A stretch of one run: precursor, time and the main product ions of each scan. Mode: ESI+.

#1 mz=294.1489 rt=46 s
         M/Z    INTENSITY
    101.0638           27
    165.0876           31
    182.9339           31
    186.9239           33
    192.0196           27
    209.0342           20
    209.0653           32
    209.9522           42
    212.9257           23
    221.9321           52
    230.9261           25
    234.9550          100
    239.9360           22
    241.9382           24
    250.9419           45
    252.9512           59
    276.9336           21
    279.0710           24

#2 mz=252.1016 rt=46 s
         M/Z    INTENSITY
     84.9601           25
    104.0761            8
    125.0015           13
    145.0186           22
    149.0000            9
    163.0273           39
    181.0395          100
    182.0428           10
    189.9734            8
    190.9770           12
    191.0205           17
    191.0608           14
    195.0188           13
    199.0708           12
    200.0776           14
    209.0329           35
    223.0866           16
    234.9510           23

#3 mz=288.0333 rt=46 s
         M/Z    INTENSITY
     89.0592           20
    114.0608           15
    157.0809           14
    159.0136           13
    184.9682          100
    184.9980           15
    185.9861           19
    189.9834           15
    202.9491           13
    202.9766           40
    219.0540           20
    220.9333           11
    233.9259           23
    237.1545           12
    244.1108           37
    245.0422           17
    247.0161           25
    267.9125           25

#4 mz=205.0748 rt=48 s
         M/Z    INTENSITY
     84.9598           34
    102.9704            6
    120.9818           16
    125.9846           14
    131.0041            7
    138.9918           10
    143.9965           14
    146.9968            5
    152.9503            6
    162.0069           41
    162.0425            6
    163.0141           11
    163.0456            7
    164.0295            5
    165.0292            5
    179.0257            9
    181.0394          100
    189.0006            6

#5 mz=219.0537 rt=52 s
         M/Z    INTENSITY
    102.9732            5
    120.9542            6
    134.9571           10
    139.0590            5
    143.0059            5
    154.9659           12
    158.1517            7
    158.9774            5
    158.9953            5
    161.0145           16
    171.0299            5
    176.0632            6
    176.9853           14
    177.0017            8
    179.0226          100
    181.0392            5
    194.9884           17
    219.0527            5

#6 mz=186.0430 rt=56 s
         M/Z    INTENSITY
     84.9597           87
     88.9529           45
     92.9458           29
    102.9679           33
    106.9579           31
    109.0984           40
    143.9966          100
    145.0298           40
    154.9006           32
    162.0057           92
    163.0265           69
    163.0464           31
    167.0717           51
    170.9572           19
    180.0245           26
    181.0414           75
    181.9721           32

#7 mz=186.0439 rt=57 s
         M/Z    INTENSITY
    115.0082           25
    125.9861           15
    127.0813           15
    128.9702           20
    140.9599           27
    143.9991           58
    147.0327           20
    147.0536           14
    153.0913           18
    162.0070          100
    164.1318           13
    168.0361           18
    181.0367           20

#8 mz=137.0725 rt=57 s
         M/Z    INTENSITY
     97.0096           42
    102.9702          100
    114.0425           25
    115.0084           19
    120.9960           22

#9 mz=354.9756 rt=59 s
         M/Z    INTENSITY
    203.1269           12
    209.0676           16
    226.8837           20
    231.9070           17
    252.0179           17
    254.8787           25
    258.9001           32
    267.9106           21
    272.8848           13
    273.8945           15
    276.9008           35
    290.8982           14
    294.9171           75
    296.8855           18
    308.9039           34
    312.9295          100
    326.9178           19
    353.0552           15

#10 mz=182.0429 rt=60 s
         M/Z    INTENSITY
     78.9996            5
     84.9593           96
     97.0084           91
     99.0052           11
    102.9707           18
    115.0165            7
    120.9788           15
    121.1219            8
    138.9939            7
    139.0532           50
    141.0520            7
    145.0159           28
    162.9663            4
    163.0291          100
    163.2134            4
    164.0311           15
    165.0307            5
    182.0390           14

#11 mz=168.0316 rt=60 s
         M/Z    INTENSITY
     87.0293           49
     96.0341           45
     96.9995           26
     99.0023           20
    107.0056           24
    111.0366           20
    114.0420           38
    115.0072           55
    116.0921           39
    117.0323           30
    123.0829           35
    125.0553           28
    126.0635           32
    132.0063           31
    133.0214           86
    145.0117           51
    150.0213           60
    151.0263          100

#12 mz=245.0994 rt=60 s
         M/Z    INTENSITY
     84.9616           63
    125.9840           44
    134.9383           16
    142.9978           13
    143.9982           86
    161.0138           42
    162.0090           83
    163.0275           29
    179.0233           55
    181.0384          100
    182.0415           12
    184.9763           11
    186.0417           10
    187.0902           18
    207.9452           14
    221.9812           14
    225.0307           12
    245.1004           40

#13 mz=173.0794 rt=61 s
         M/Z    INTENSITY
     97.9407            6
     98.0697            6
    113.0621            8
    113.1278            2
    114.0123           14
    131.9967            7
    141.0486           11
    173.0769          100

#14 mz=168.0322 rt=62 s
         M/Z    INTENSITY
     78.0262           22
     96.0344           67
     97.0368           25
    105.0386           24
    108.0484           22
    114.0435           44
    115.0078           64
    115.0516           30
    116.0480           45
    117.0549           24
    126.0654           33
    133.0177           69
    142.9829           24
    150.0199           40
    151.0258          100
    151.0963           28
    153.0457           36
    168.0321           69

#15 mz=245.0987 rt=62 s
         M/Z    INTENSITY
     84.9596           48
    125.9864           21
    143.9966           67
    145.0206           22
    161.0113           40
    163.0457           31
    163.0896           29
    175.1180           32
    179.0260           25
    181.0388          100
    182.9418           25
    184.9727           21
    201.0623           30
    205.0698           24
    205.1061           25
    227.0464           18
    232.8293           23
    245.0998           74

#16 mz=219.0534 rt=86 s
         M/Z    INTENSITY
     84.9589           24
    102.9719            9
    116.9488            7
    118.9420           12
    143.0020           13
    143.0483            6
    154.9685            8
    158.9755            5
    161.0141           52
    163.0321            6
    176.9810           14
    179.0237          100
    180.0233            6
    194.9897           17
    195.0182            6
    197.0111            6
    197.0320            6
    208.0516            6

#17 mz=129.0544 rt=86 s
         M/Z    INTENSITY
    105.0416            5
    116.0005            5
    129.0518          100

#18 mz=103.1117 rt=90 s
         M/Z    INTENSITY
     84.9586          100

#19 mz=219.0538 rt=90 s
         M/Z    INTENSITY
     84.9603           16
    140.9649            5
    143.0020           21
    158.0520            8
    161.0136           70
    176.9839           12
    177.9911            6
    179.0220          100
    181.0207            8
    181.0449            6
    181.9523            4
    194.9892           29
    196.9857            8
    201.0552            9
    203.0791            9

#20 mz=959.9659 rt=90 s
         M/Z    INTENSITY
    301.9789            2
    431.9572            1
    561.9447           16
    608.2146           18
    618.3568           12
    627.1816            2
    706.2216           15
    742.6875            5
    764.1931           14
    782.3326            3
    785.6425            2
    796.1328            3
    831.6981           16
    847.9470            5
    912.6369            6
    957.9693           12
    958.0117            9
    959.9704          100

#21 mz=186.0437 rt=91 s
         M/Z    INTENSITY
     86.9681           59
    113.0352           35
    115.0081           45
    125.0520           50
    125.9843           55
    142.9908           49
    143.9957           49
    145.0367           22
    150.0161           14
    162.0065          100
    163.0202           14
    166.9608           26
    167.0187            7
    181.0112           33
    181.0420           61
    186.0468           21

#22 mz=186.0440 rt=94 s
         M/Z    INTENSITY
     84.9624           29
    120.9795           13
    125.9890           46
    128.0196           14
    131.0048           16
    143.9966           28
    151.0782           29
    156.1102           18
    162.0049          100
    163.0477           17
    165.0609           24
    167.0225           28

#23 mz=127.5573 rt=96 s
         M/Z    INTENSITY
     98.9999          100

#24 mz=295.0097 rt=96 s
         M/Z    INTENSITY
    176.8939           31
    191.9456           31
    211.0123           24
    216.9469           29
    234.9511           96
    235.0211           23
    235.0940           23
    236.9485           39
    239.9325           32
    240.7525           25
    248.9922           23
    250.9461           24
    252.9604          100
    257.9659           27
    270.9797           32
    272.9372           24
    276.9315           25
    284.9585           23

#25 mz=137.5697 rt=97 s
         M/Z    INTENSITY
     84.9585           94
     96.0345           16
     97.0077           39
    102.9714           78
    115.0070           15
    120.9820          100
    133.0153           15

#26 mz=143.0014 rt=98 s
         M/Z    INTENSITY
     84.9591          100
     88.9508           73
     97.9901           35
    124.9526           34
    125.9798           11

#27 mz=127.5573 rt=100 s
         M/Z    INTENSITY
     96.0343           72
    105.0377           89
    116.0260          100

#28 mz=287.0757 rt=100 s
         M/Z    INTENSITY
    155.9218            8
    166.9577           25
    174.9911            9
    184.9687          100
    185.9707           20
    194.0456           10
    194.9074            9
    196.9787           11
    198.9533            9
    200.9494           13
    202.9806           37
    207.0135           14
    227.0242           11
    236.9276            9
    243.1030           12
    243.9666           12
    245.0294           27
    285.2195           11

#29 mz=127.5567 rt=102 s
         M/Z    INTENSITY
     80.9932           86
     96.0349           22
    107.9746          100
    116.0463           31

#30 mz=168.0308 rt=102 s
         M/Z    INTENSITY
     84.9593           25
     99.0054           52
    105.0382          100
    106.9947           49
    107.0775           28
    108.9885           34
    114.9932           29
    116.0473           31
    118.0645           28
    125.0032           44
    125.0545           51
    126.9962           47
    133.0160           43
    141.0025           21
    144.0026           29
    151.0267           29
    160.8486           23
    168.0296           54

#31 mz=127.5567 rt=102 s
         M/Z    INTENSITY
     78.0244           57
     96.0283           38
     98.9985           43
    105.0380          100
    111.0787           44
    114.0460           54
    115.0091           36
    117.0442           15

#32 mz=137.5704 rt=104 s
         M/Z    INTENSITY
     84.9595           24
     90.9498           19
     97.0078           26
    102.9693          100
    105.0394           38
    115.0053           23
    116.0775           15
    120.9814           75
    122.9888           16
    133.0215           12

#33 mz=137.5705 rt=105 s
         M/Z    INTENSITY
     84.9609           61
     97.0119           29
    102.9714           77
    107.0334            9
    114.0497           11
    116.0044           12
    119.0027            7
    120.9588            7
    120.9806          100
    128.9837            7
    133.0172           12

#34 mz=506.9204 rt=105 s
         M/Z    INTENSITY
     90.9759           21
    312.8885           22
    314.8593           23
    332.8661           19
    342.0194           21
    350.8681           23
    356.8154           44
    368.8853           27
    374.8278           45
    386.9014           19
    392.8351          100
    409.8756           22
    410.8377           31
    428.8592           65
    446.8664           78
    464.8783           51
    467.9206           25
    482.8882           23

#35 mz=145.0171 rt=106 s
         M/Z    INTENSITY
     84.9596          100
    120.9790           16
    133.0499            7

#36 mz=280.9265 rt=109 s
         M/Z    INTENSITY
    118.9444           24
    160.9926           34
    175.9384           36
    176.9839           42
    178.9985          100
    191.0621           47
    193.9465           26
    194.9032           37
    197.0320           22
    197.1343           22
    221.0484           30
    225.0098           25
    229.0537           23
    231.0532           20
    237.0671           21
    255.9041           34
    265.0813           52
    270.9449           21

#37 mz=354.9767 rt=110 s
         M/Z    INTENSITY
    191.0262           17
    223.8765           18
    224.9270           18
    239.0881           19
    248.9356           16
    253.0497           18
    269.9242           37
    272.8809           21
    276.9089           22
    277.9581           17
    290.8991           17
    294.9145           50
    295.9151           20
    297.2317           17
    302.9052           18
    312.9314          100
    330.9563           17
    335.9298           25

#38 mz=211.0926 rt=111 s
         M/Z    INTENSITY
     98.9997           27
     99.0122           21
    107.0026           16
    124.1165           11
    126.9981           43
    132.9010           20
    145.0066          100
    166.9810           22
    168.0193           26
    169.0458           27
    170.0284           14
    170.0742           10
    177.0727           21
    179.9704           21
    193.0727           17
    195.0992           27
    195.1185           27
    211.0920           14

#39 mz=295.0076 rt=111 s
         M/Z    INTENSITY
    193.0840           12
    194.9019           11
    198.9260           13
    199.9257           10
    206.8935           12
    216.9473           40
    221.9291           15
    222.9575           14
    230.8574           13
    230.9207           10
    232.9273           13
    234.9517          100
    236.9507           13
    252.9601           42
    266.9528           10
    269.9267           15
    293.2438           10
    295.0071           22

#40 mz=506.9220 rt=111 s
         M/Z    INTENSITY
    267.8474           17
    284.8738           16
    314.8526           31
    332.8637           20
    338.8922           19
    363.3588           17
    368.8290           17
    368.8900           28
    374.8299           25
    411.8376           28
    428.8527           80
    446.8599          100
    447.8599           22
    448.8633           34
    464.8725           60
    482.8766           45
    483.8849           17
    484.8819           26

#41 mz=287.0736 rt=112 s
         M/Z    INTENSITY
    116.9647           15
    166.9576           24
    184.9686          100
    185.9769           11
    201.0647           12
    203.9114           10
    203.9774           13
    217.9223            8
    220.9331            9
    231.0134           10
    234.0057           12
    234.9288            9
    234.9602            9
    244.1072            8
    244.1341            7
    246.9967           13
    250.0046            8
    285.2228            8

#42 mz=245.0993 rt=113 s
         M/Z    INTENSITY
     84.9590           14
    102.9721           14
    129.0521           17
    143.9960           41
    145.0316           20
    146.9160           17
    161.0125           46
    162.0083           57
    163.0284          100
    170.9647           19
    179.0250           75
    181.0362           48
    184.9692           27
    186.0432           16
    197.0336           16
    211.9594           22
    222.0060           17
    245.0978           95

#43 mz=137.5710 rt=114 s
         M/Z    INTENSITY
     84.9588          100
     97.0102           16
    102.9726           69
    105.0381           40
    109.0757            9
    118.9417            3
    120.9829           45
    125.0521           16
    136.0481            8

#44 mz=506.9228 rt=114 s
         M/Z    INTENSITY
    330.8747           17
    332.8665           15
    336.8027           17
    368.8848           18
    374.8184           40
    387.8172           15
    392.8342           29
    402.8736           14
    410.8422           19
    411.8279           15
    413.8378           15
    428.8544           34
    429.8597           19
    446.8600           40
    448.8690           21
    464.8715          100
    465.8751           18
    482.8692           18

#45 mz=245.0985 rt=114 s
         M/Z    INTENSITY
    145.0367           16
    161.0119           52
    163.0278           17
    179.0329           19
    181.0366           60
    183.0044           17
    183.9989           18
    184.1235           22
    186.0458           24
    194.9437           19
    201.9976           15
    202.9500           36
    206.0530           21
    223.0868           23
    227.0151           21
    228.9803           19
    229.9680           22
    245.1003          100

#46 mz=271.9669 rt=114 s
         M/Z    INTENSITY
    134.9574           47
    137.0949           42
    168.9219           43
    177.0034           54
    188.9775           51
    194.9108           47
    195.9070           61
    211.0860           53
    211.9508           46
    221.9294           45
    229.0157           49
    229.9772           42
    230.9288           74
    232.9347           68
    239.9340          100
    240.9328           63
    246.9930           53
    248.9389           61

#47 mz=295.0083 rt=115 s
         M/Z    INTENSITY
    195.0214           19
    200.9525           38
    206.9969           19
    212.9184           18
    216.9433           20
    230.9264           28
    234.9511          100
    239.9370           19
    248.9390           30
    252.9615           45
    253.0931           20
    253.9613           25
    254.8750           22
    254.9386           20
    263.9557           20
    266.9618           20
    276.9465           30
    295.0094           36

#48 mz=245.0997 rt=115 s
         M/Z    INTENSITY
     84.9589           26
    102.9688           20
    142.9973           18
    143.9959           42
    145.0170           17
    162.0059           41
    163.0087           15
    163.0302           26
    173.9895           17
    179.0253           36
    180.0238           21
    181.0391           40
    194.9061           13
    195.0175           13
    203.9369           17
    204.9747           12
    221.0656           13
    245.0994          100

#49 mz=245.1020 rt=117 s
         M/Z    INTENSITY
     84.9704           32
     95.0421           18
    125.9865           30
    138.9966           18
    143.9974           37
    146.0162           19
    157.9224           21
    159.0273           22
    162.0095           31
    163.0267           48
    181.0380          100
    187.9268           18
    191.1381           21
    200.9983           18
    202.0080           18
    203.0366           37
    213.0909           23
    217.0426           18

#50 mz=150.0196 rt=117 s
         M/Z    INTENSITY
     89.0646           38
     97.9917           75
     99.0112           35
     99.0316           32
    105.0397           48
    108.0378           30
    115.0044           89
    115.9942           26
    116.0102           22
    133.0171          100
    133.0892           24
    139.0185           31

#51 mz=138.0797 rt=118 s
         M/Z    INTENSITY
     84.9606          100
     96.0319           49
     97.0052           32
    102.9726           72
    105.0367           15
    115.0093           12
    117.0592           16
    120.9806           59
    134.0098           27

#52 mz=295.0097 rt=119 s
         M/Z    INTENSITY
    167.0000           19
    201.9489           17
    210.0855           18
    215.9192           17
    216.9430           25
    217.0113           17
    221.9210           19
    222.9509           35
    234.9512          100
    241.0441           19
    250.9266           18
    251.9300           19
    252.9604           83
    258.9187           20
    266.9647           19
    270.9731           30
    276.9429           21
    295.0070           39

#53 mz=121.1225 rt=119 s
         M/Z    INTENSITY
     84.9581           94
    102.9713           39
    103.1110          100
    121.1210           16

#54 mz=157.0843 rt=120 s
         M/Z    INTENSITY
     78.0234            9
     96.0329           19
    102.9717            7
    105.0394           23
    105.0892            2
    108.0465            9
    115.0185            7
    116.0472           14
    120.9813            5
    124.0118            7
    125.0537           16
    126.0661           14
    133.0206            9
    138.9960            5
    139.1129            5
    151.0267           10
    153.0421            6
    157.0822          100

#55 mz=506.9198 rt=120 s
         M/Z    INTENSITY
    314.8516           29
    356.8125           47
    368.8778           29
    370.8770           29
    374.8206           36
    388.7872           28
    392.8261           84
    394.8375           38
    407.0258           27
    410.8439           37
    412.8371           24
    416.1751           29
    428.8478           70
    446.8621          100
    464.8814           94
    465.8816           52
    466.8723           33
    482.8815           35

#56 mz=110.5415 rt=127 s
         M/Z    INTENSITY
     79.0163           24
     89.5072           28
     93.0038            5
     98.5124          100

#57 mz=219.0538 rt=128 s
         M/Z    INTENSITY
     84.9607            8
    100.9335            5
    130.0561            6
    134.9603            7
    143.0024           26
    148.0681            8
    154.9585            6
    157.0720           10
    158.1656            7
    161.0099           54
    170.0952            7
    176.9864           15
    179.0009            7
    179.0245          100
    181.0372           19
    193.0776            8
    194.9905           15
    217.1057            8

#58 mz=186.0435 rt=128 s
         M/Z    INTENSITY
     84.9605           73
     88.9535           22
    102.9704            8
    107.0768            6
    119.0066            5
    125.9842           37
    132.0085           26
    132.9681           17
    143.9971           24
    145.0176           19
    145.0344           46
    162.0066          100
    176.9408           21
    181.0416           89
    181.1166           13

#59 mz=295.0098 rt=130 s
         M/Z    INTENSITY
    149.9418            7
    181.0818            7
    198.9277           22
    209.9567            8
    212.9188            6
    214.9166            7
    218.9606            8
    230.9303           13
    234.9503          100
    236.9516           11
    240.9591            7
    247.0082            6
    250.9389            6
    252.9629           61
    257.0687            7
    260.9139            6
    271.0915            7
    276.9977            7

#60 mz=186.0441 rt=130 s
         M/Z    INTENSITY
     84.9620           20
    102.9675           28
    120.9818           33
    125.9872           45
    143.9953           25
    145.0337           23
    146.0374           19
    154.0056           27
    156.9717           20
    161.9740           20
    162.0074          100
    163.0315           32
    163.0507           50
    164.0055           21
    170.9801           19
    174.9965           19
    181.0143           17
    181.0356           30

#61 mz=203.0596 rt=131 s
         M/Z    INTENSITY
     84.9602           35
    102.9682           14
    108.9872           10
    120.9851           12
    136.9566           20
    138.9909           13
    143.0002           30
    143.9983           17
    159.9730           25
    161.0099           43
    162.0067           55
    163.0291           21
    179.0216          100
    180.0177           13
    180.9861           13
    181.0378           35
    197.0137           21
    200.0988           12

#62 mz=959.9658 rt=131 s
         M/Z    INTENSITY
    158.0811           14
    269.0377           11
    432.0586           10
    574.7617            6
    623.3438           15
    721.0619           12
    730.1830            5
    817.9548           11
    848.5305            9
    857.3268           14
    861.6372            8
    897.5871           11
    914.6664           11
    915.9547            7
    919.2245           16
    957.9936           34
    958.0562            6
    959.9548          100

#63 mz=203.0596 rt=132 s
         M/Z    INTENSITY
     84.9590           35
    102.9693           10
    118.9435           11
    131.0534           22
    138.9941           11
    143.0022           24
    145.0184           17
    145.0356           31
    154.9688           12
    159.9699           42
    161.0145           23
    162.0047           37
    163.0256           12
    166.9524           13
    178.9995           20
    179.0233          100
    181.0417           29
    184.9729           20

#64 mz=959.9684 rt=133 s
         M/Z    INTENSITY
    129.0508           17
    346.8239           23
    433.9475           15
    566.9592           11
    830.6670           11
    838.6607           12
    850.0434            9
    863.6561           30
    874.4431            9
    891.1059           15
    932.6042           12
    957.9975           14
    959.9627          100

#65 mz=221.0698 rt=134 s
         M/Z    INTENSITY
     84.9601           10
     90.9787           13
     97.9954            8
    102.9695           15
    105.9915           10
    118.9522            8
    143.0003           14
    161.0133           21
    163.0260           19
    164.0281            6
    177.0580            7
    179.0231          100
    181.0355           30
    183.0148           11
    183.9849            6
    197.0332            6
    206.1328            9
    221.0667           15

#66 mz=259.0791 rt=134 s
         M/Z    INTENSITY
    140.9583            7
    156.9740           25
    158.9662           16
    158.9931            8
    174.9855          100
    176.9802           77
    192.9964           25
    194.9888           30
    198.9285            7
    199.0344           10
    212.9219           11
    213.0021            8
    214.9432           14
    217.0286           52
    237.0430            7
    242.9498           10
    248.0017           11
    248.9342            8

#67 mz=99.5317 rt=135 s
         M/Z    INTENSITY
     88.0206           29
     97.0285          100
     97.0452           35
     97.9910           91

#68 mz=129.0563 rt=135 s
         M/Z    INTENSITY
     96.0347            9
     99.0108            4
     99.0315           10
    105.0368           22
    114.0438           18
    115.0360           12
    115.9989            4
    126.9684            8
    129.0532          100

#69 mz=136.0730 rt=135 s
         M/Z    INTENSITY
     93.9832            4
     96.0333           12
    105.0386            8
    114.0407           11
    115.0074           13
    117.0699            2
    125.0521           11
    126.0424            4
    134.0568            2
    136.0733          100

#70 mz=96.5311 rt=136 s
         M/Z    INTENSITY
     78.9982          100

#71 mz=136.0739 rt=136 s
         M/Z    INTENSITY
     84.9616           18
    115.0057           15
    125.0335           21
    136.0739          100

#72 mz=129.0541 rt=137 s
         M/Z    INTENSITY
     90.0309           10
     95.0457            7
     96.0334           10
     97.0307            9
     97.9883           10
    105.0387            8
    115.0044           20
    117.0198            6
    117.0438            8
    129.0518          100

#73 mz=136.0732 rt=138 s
         M/Z    INTENSITY
     96.0326           39
    117.0214           24
    133.0186           38
    136.0760          100

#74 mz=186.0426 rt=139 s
         M/Z    INTENSITY
     84.9589           46
     85.0019           17
    106.9801           19
    125.9844           32
    126.0248           27
    127.1101           11
    134.9752            5
    142.9847           15
    143.9988           67
    145.0194           24
    148.0667           19
    157.0716           25
    162.0059          100
    162.0705            6
    164.9612           13
    166.9972           17
    167.0064           19
    181.0391           13

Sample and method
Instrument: maXis
Method: C18 reverse phase, ESI positive, maXis
Run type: blank
Data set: Shiseido skin samples
Accession: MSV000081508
